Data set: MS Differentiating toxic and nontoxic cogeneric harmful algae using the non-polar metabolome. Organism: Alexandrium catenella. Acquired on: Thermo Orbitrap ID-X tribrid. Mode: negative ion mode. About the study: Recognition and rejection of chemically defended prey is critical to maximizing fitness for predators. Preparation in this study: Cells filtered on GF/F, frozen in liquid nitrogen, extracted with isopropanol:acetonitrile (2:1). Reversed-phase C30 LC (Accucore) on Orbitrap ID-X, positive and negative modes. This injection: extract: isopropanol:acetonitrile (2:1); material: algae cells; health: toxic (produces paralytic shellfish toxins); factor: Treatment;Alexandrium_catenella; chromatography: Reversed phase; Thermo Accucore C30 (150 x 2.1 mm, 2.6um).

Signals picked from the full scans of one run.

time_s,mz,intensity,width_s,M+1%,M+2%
197,756.542,2.9e5,6,51,-
197,465.018,9.3e4,4,-,-
198,772.491,1.2e5,4,-,-
199,790.548,3.4e5,5,-,-
199,809.963,1.2e5,5,-,-
199,823.245,1.2e5,5,-,-
199,609.427,1.1e5,7,-,-
199,1489.102,1.0e5,4,-,-
199,760.558,9.7e4,5,-,-
199,833.553,2.0e5,7,-,-
199,1656.118,1.7e5,6,76,56
199,1422.993,1.1e5,3,-,-
199,930.542,9.1e4,7,-,-
199,1578.100,8.3e4,4,110,-
200,1561.049,1.3e5,3,104,74
200,756.531,1.0e5,8,-,-
200,549.433,2.5e5,3,38,-
200,803.544,1.6e5,6,-,-
200,1694.127,1.6e5,2,81,46
200,623.464,1.5e5,5,54,-
200,849.548,1.5e5,4,-,-
200,804.547,1.4e5,5,-,-
200,451.039,1.0e5,10,-,-
200,757.533,9.7e4,6,-,-
201,646.490,4.6e5,4,37,-
201,985.519,1.6e5,6,-,-
201,634.505,1.3e5,4,-,-
201,1030.566,1.2e5,4,68,-
201,695.434,1.1e5,4,-,-
201,451.002,9.4e4,10,-,-
201,860.590,8.8e4,6,-,-
201,717.471,5.3e5,5,42,-
201,625.422,4.7e5,5,37,-
201,767.495,4.4e5,4,40,12
201,748.498,2.6e5,3,39,-
201,952.539,1.0e5,6,69,-
201,1307.701,8.9e4,4,-,-
202,843.527,3.4e5,3,56,21
202,1559.066,2.1e5,4,90,38
202,999.534,1.3e5,5,56,-
202,204.989,1.3e5,9,-,-
202,250.995,1.3e5,7,-,-
202,242.987,9.6e4,5,-,-
203,667.479,5.4e5,5,49,-
203,1001.513,4.0e5,4,80,25
203,670.482,2.3e5,3,36,29
203,791.543,2.0e5,4,60,-
203,643.479,1.9e5,4,54,-
203,192.989,1.4e5,8,-,-
203,437.023,1.3e5,10,-,-
203,1095.633,1.2e5,3,-,-
203,236.996,1.0e5,4,-,-
203,986.522,9.9e4,4,-,-
203,879.528,8.7e4,3,-,-
203,734.498,1.3e5,6,-,-
203,1049.567,1.1e5,3,49,-
203,823.477,9.0e4,4,-,-
203,761.485,8.7e4,2,-,-
203,283.001,8.5e4,9,-,-
204,1183.909,4.0e5,3,74,38
204,718.466,2.8e5,4,30,-
204,822.529,1.9e5,3,49,-
204,345.104,1.6e5,8,-,-
204,693.495,1.4e5,3,-,-
204,1576.008,1.3e5,3,88,74
204,790.525,1.3e5,4,61,-
204,419.032,1.3e5,7,-,-
204,691.479,1.2e5,4,-,-
204,515.426,1.2e5,4,-,-
204,547.022,8.7e4,7,-,-
204,687.469,3.6e5,4,52,51
204,458.397,3.5e5,4,32,-
204,159.975,3.3e5,4,-,-
204,847.569,2.6e5,4,49,-
204,341.004,1.8e5,11,-,-
204,568.494,1.6e5,3,-,-
204,993.664,1.6e5,4,53,-
204,817.511,1.6e5,3,42,-
204,156.981,1.4e5,5,-,-
204,194.989,1.3e5,8,-,-
204,798.574,1.3e5,4,-,-
204,923.475,1.2e5,3,-,-
204,1624.051,1.2e5,2,-,-
204,831.538,1.1e5,8,-,-
204,469.030,1.1e5,9,-,-
204,623.435,8.9e4,5,-,-
204,351.008,8.3e4,9,-,-
205,1006.578,2.9e5,4,51,-
205,293.176,1.7e5,8,-,-
205,861.585,1.7e5,4,75,-
205,579.416,1.7e5,3,37,-
205,845.553,1.1e5,4,-,-
205,273.017,1.0e5,12,-,-
205,1445.754,1.0e5,6,-,-
205,800.486,9.8e4,5,-,-
205,417.017,9.2e4,6,-,-
205,509.395,5.1e5,5,30,-
205,949.535,4.2e5,3,58,17
205,792.563,3.9e5,3,41,-
205,1009.587,3.5e5,5,55,26
205,651.484,3.4e5,5,43,-
205,595.505,2.4e5,3,36,-
205,639.438,1.8e5,4,49,-
205,956.596,1.2e5,3,-,-
205,871.519,1.1e5,3,67,-
205,241.011,1.0e5,7,-,-
205,982.663,9.4e4,4,-,-
205,519.027,8.8e4,24,-,-
205,878.600,8.7e4,3,-,-
205,180.989,8.4e4,10,-,-
206,639.531,4.4e5,4,29,-
206,507.479,2.4e5,4,50,-
206,654.487,2.4e5,3,44,-
206,299.099,2.3e5,8,-,-
206,259.002,1.9e5,8,-,-
206,778.493,1.8e5,3,-,-
206,965.565,1.8e5,4,62,-
206,732.503,1.6e5,2,-,-
206,423.007,1.6e5,9,-,-
206,1193.719,1.5e5,4,-,-
206,323.013,1.4e5,8,-,-
206,824.590,1.2e5,4,55,-
206,533.389,1.2e5,3,-,-
206,218.989,9.6e4,8,-,-
206,358.994,9.3e4,8,-,-
206,813.516,4.8e5,5,50,-
206,792.527,1.5e5,2,-,-
206,1079.287,1.4e5,4,-,-
206,769.562,1.2e5,4,-,-
206,614.446,9.1e4,3,-,-
207,199.805,3.9e5,2,-,-
207,1538.053,1.7e5,6,76,-
207,170.833,1.3e5,3,-,-
207,822.537,1.2e5,3,53,-
207,760.514,1.0e5,7,-,-
207,201.802,9.7e4,2,-,-
207,868.595,8.3e4,5,-,-
208,1161.892,4.4e5,3,50,-
208,821.554,3.3e5,4,56,19
208,835.569,3.1e5,6,58,-
208,1614.028,2.3e5,5,75,65
208,819.538,2.6e5,4,60,-
208,1145.648,1.4e5,2,42,-
208,1654.993,1.1e5,5,-,-
209,1553.955,2.2e5,4,103,65
209,749.517,2.1e5,7,-,-
209,1537.048,1.7e5,4,-,-
209,764.471,1.4e5,4,-,-
209,763.466,1.2e5,5,-,-
209,173.435,3.2e5,4,-,-
209,793.510,3.2e5,2,-,-
209,934.506,1.6e5,8,-,-
209,777.249,1.2e5,5,-,-
209,1145.682,1.2e5,4,-,-
209,600.467,9.5e4,5,-,-
210,834.474,5.0e5,7,36,-
210,967.672,2.4e5,4,30,-
210,759.491,2.2e5,4,-,-
210,812.485,1.7e5,4,-,-
210,772.560,8.5e4,5,-,-
210,813.481,4.7e5,6,62,-
210,771.546,2.7e5,4,-,-
210,1732.037,2.6e5,4,132,57
210,730.475,2.4e5,4,-,-
210,1513.996,2.4e5,3,143,67
210,1504.003,2.3e5,4,100,-
210,966.668,1.9e5,8,-,-
210,1047.520,1.3e5,4,-,-
210,913.513,1.2e5,3,-,-
211,748.514,4.5e5,6,-,-
211,877.580,3.1e5,5,43,-
211,809.490,2.2e5,6,-,-
211,1653.988,1.2e5,6,-,-
211,168.836,1.2e5,6,-,-
211,172.830,9.3e4,6,-,-
211,909.557,8.5e4,8,-,-
211,999.498,5.5e5,4,79,34
211,869.526,2.9e5,5,-,-
211,1366.976,2.5e5,4,77,-
211,739.501,1.9e5,4,-,-
211,811.497,1.9e5,4,-,-
211,225.008,1.5e5,4,-,-
211,1064.536,1.4e5,3,101,-
211,864.498,1.1e5,4,-,-
212,819.527,2.8e5,4,66,-
212,231.932,2.6e5,8,-,-
212,933.502,2.5e5,7,-,-
212,851.564,2.0e5,6,-,-
212,1237.778,2.0e5,3,98,-
212,1557.990,1.6e5,2,69,-
212,783.481,9.9e4,3,-,-
212,197.808,5.1e5,3,-,-
212,199.805,2.8e5,3,-,-
212,1842.135,2.4e5,2,118,59
212,774.529,1.7e5,3,-,-
212,1942.164,1.2e5,3,-,-
212,536.433,1.1e5,4,-,-
213,891.530,4.0e5,5,53,-
213,737.405,2.9e5,2,-,-
213,700.476,1.4e5,4,-,-
